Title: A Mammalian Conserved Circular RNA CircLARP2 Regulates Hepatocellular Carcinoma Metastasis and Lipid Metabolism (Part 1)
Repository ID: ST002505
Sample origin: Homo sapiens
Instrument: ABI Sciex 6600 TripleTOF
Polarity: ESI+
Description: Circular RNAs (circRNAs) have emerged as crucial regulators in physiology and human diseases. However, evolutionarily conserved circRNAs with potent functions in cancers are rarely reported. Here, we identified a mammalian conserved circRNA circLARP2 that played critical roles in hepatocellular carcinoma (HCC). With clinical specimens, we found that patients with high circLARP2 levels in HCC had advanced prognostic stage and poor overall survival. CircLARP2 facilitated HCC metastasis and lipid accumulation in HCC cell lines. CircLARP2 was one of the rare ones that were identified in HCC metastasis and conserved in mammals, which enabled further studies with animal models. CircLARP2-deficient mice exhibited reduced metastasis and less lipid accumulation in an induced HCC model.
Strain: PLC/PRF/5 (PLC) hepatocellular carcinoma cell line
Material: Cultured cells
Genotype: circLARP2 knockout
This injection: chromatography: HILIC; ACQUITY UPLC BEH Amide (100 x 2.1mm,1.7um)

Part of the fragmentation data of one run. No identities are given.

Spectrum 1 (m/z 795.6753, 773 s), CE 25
>15%: 184.0730
<15%: 86.0968 104.1073 124.9998 262.2525 264.2684 612.6100 736.5519 795.6778

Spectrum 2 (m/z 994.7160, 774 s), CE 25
>15%: 994.7140
<15%: 184.0730 832.6591

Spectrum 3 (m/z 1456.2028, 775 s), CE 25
>15%: 652.5990 776.5908 835.6649
<15%: 86.0968 104.1074 146.9816 184.0731 653.6060 777.5999 836.6594

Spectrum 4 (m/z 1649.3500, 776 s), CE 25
>15%: 86.0968 652.5991 653.6025 776.5913 777.5945 835.6647 836.6675
<15%: 146.9815 184.0729 198.0886

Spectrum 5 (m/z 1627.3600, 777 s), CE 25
>15%: 184.0729
<15%: 86.0968 185.0765 813.6824 814.6852

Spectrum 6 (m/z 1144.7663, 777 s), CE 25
>15%: 1144.7665
<15%: 982.7146

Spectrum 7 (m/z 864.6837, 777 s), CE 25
>15%: 86.0968 146.9815 184.0730 659.5960 681.5780 805.5698

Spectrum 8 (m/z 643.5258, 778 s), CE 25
>15%: 643.5194
<15%: 83.0854 97.1014 111.1163 339.2895 361.2714

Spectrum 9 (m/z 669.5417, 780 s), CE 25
>15%: 669.5405
<15%: 282.2798 300.2893 339.2888 387.2880 651.6473

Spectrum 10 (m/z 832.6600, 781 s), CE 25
>15%: 832.6612
<15%: 184.0730

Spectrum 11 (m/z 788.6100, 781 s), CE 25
>15%: 184.0730
<15%: 86.0968 185.0765

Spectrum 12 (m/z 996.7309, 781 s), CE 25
>15%: 996.7286
<15%: 184.0730 834.6817

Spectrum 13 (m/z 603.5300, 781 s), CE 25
>15%: 236.2368 237.2402 254.2475 264.2681 265.2718
<15%: 224.2370 255.2508 282.2787 283.2822 585.5793

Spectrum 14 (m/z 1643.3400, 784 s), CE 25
>15%: 832.6616 833.6649
<15%: 184.0730

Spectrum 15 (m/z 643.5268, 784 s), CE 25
>15%: 643.5911

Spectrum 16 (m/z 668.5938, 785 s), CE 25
>15%: 668.5936

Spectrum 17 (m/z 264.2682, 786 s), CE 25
>15%: 264.2680
<15%: 82.0657

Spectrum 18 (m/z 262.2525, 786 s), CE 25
>15%: 262.2524
<15%: 82.0656

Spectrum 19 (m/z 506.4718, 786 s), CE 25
>15%: 506.4706

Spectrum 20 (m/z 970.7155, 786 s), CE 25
>15%: 970.7142
<15%: 184.0730 264.2682 265.2712 808.6612

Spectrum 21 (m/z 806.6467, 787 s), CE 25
>15%: 806.6458
<15%: 184.0731

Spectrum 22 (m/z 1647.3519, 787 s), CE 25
>15%: 654.6149 778.6066 837.6806
<15%: 86.0969 146.9816 184.0730 653.6036 777.5901 835.6677 836.6704

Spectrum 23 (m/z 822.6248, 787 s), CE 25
>15%: 184.0731 822.6202
<15%: 86.0969 120.9662 146.9816 164.0081 659.5986 681.5788 763.5607 779.5575

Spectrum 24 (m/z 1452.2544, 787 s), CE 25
>15%: 806.6464
<15%: 832.6617

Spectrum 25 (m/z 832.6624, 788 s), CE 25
>15%: 832.6615
<15%: 184.0731

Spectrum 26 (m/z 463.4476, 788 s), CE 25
>15%: 463.4472

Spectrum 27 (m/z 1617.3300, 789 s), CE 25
>15%: 184.0730 806.6464 807.6497 832.6622 833.6654
<15%: 185.0764

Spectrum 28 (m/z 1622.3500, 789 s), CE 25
>15%: 86.0968 146.9816 184.0731 654.6142 655.6196 752.5914 778.6069 779.6101 837.6802 838.6842

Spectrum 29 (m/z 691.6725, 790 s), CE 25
>15%: 184.0730 262.2524 628.6014
<15%: 204.0859 250.2532 263.2558 264.2685 280.2634 610.5880 629.6042

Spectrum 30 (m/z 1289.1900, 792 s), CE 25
>15%: 642.5783 643.5824 668.5941 669.5984

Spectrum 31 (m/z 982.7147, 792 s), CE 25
>15%: 982.7135
<15%: 820.6609

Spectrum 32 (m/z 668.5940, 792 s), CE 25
>15%: 668.5937
<15%: 650.6491

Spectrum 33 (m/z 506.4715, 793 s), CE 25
>15%: 506.4707
<15%: 250.2518 435.3847 488.4789

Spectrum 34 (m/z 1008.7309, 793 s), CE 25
>15%: 1008.7301
<15%: 846.6806

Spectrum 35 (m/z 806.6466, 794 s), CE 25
>15%: 806.6463
<15%: 184.0728

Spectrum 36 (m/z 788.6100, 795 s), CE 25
>15%: 184.0729
<15%: 86.0968 185.0766 788.6199

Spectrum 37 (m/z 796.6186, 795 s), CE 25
>15%: 86.0968 146.9816 184.0730 737.5438 796.6147
<15%: 164.0081 335.3302 591.5712 613.5477 655.5621

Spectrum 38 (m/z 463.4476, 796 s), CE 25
>15%: 463.4472
<15%: 363.7905 381.8009 433.3271 433.8269

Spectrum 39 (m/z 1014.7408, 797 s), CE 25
>15%: 1014.7404
<15%: 184.0729 852.6853

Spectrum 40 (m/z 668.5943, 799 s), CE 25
>15%: 668.5892
<15%: 264.2683 282.2788 300.2895 311.2940 318.2993 368.3880 384.3827 632.6317 650.6439

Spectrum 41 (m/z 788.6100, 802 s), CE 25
>15%: 184.0729
<15%: 86.0968 185.0766 788.6165

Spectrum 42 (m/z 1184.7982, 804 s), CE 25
>15%: 1184.7987
<15%: 1022.7452

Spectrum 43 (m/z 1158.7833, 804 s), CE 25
>15%: 1158.7820
<15%: 996.7302

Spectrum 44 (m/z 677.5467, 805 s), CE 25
>15%: 677.5462

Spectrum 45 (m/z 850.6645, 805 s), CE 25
>15%: 184.0730 667.6143 791.5968 850.6662
<15%: 86.0968 146.9815 645.6179 666.6127 709.6105

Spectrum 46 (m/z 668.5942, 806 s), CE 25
>15%: 668.5935
<15%: 650.6458

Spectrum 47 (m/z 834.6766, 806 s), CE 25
>15%: 834.6766
<15%: 184.0730 415.3195 693.6169

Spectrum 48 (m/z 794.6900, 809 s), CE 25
>15%: 184.0730 264.2680 794.6940
<15%: 252.2681 282.2784 368.3879 614.6222 616.6373 632.6324 735.5291

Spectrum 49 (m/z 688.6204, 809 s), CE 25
>15%: 688.6196

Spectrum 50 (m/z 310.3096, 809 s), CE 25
>15%: 310.3089
<15%: 265.2509 275.1992 293.2115

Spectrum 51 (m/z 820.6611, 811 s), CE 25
>15%: 184.0730 820.6617
<15%: 86.0968 146.9818 185.0764 387.2897 521.4534 761.5475

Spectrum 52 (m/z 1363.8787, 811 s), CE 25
>15%: 998.7457 1363.8782
<15%: 388.1228 1159.7932 1160.7972 1181.7737

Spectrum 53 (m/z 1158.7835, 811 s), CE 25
>15%: 1158.7822
<15%: 996.7294

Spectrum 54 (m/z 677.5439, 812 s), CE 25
>15%: 677.5536

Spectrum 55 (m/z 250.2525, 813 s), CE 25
>15%: 250.2524
<15%: 82.0656

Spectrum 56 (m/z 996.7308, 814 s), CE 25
>15%: 996.7294
<15%: 834.6818

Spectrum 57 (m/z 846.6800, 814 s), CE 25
>15%: 846.6768
<15%: 86.0969 146.9817 184.0730 185.0768 661.6124 787.5875

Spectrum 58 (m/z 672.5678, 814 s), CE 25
>15%: 672.5602
<15%: 89.0601 95.0859 129.1385 133.0866 293.2263 315.1644 387.2892 389.4194 631.5850

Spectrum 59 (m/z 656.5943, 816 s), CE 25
>15%: 656.5937

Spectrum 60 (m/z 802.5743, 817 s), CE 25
>15%: 184.0730
<15%: 86.0968 802.5637
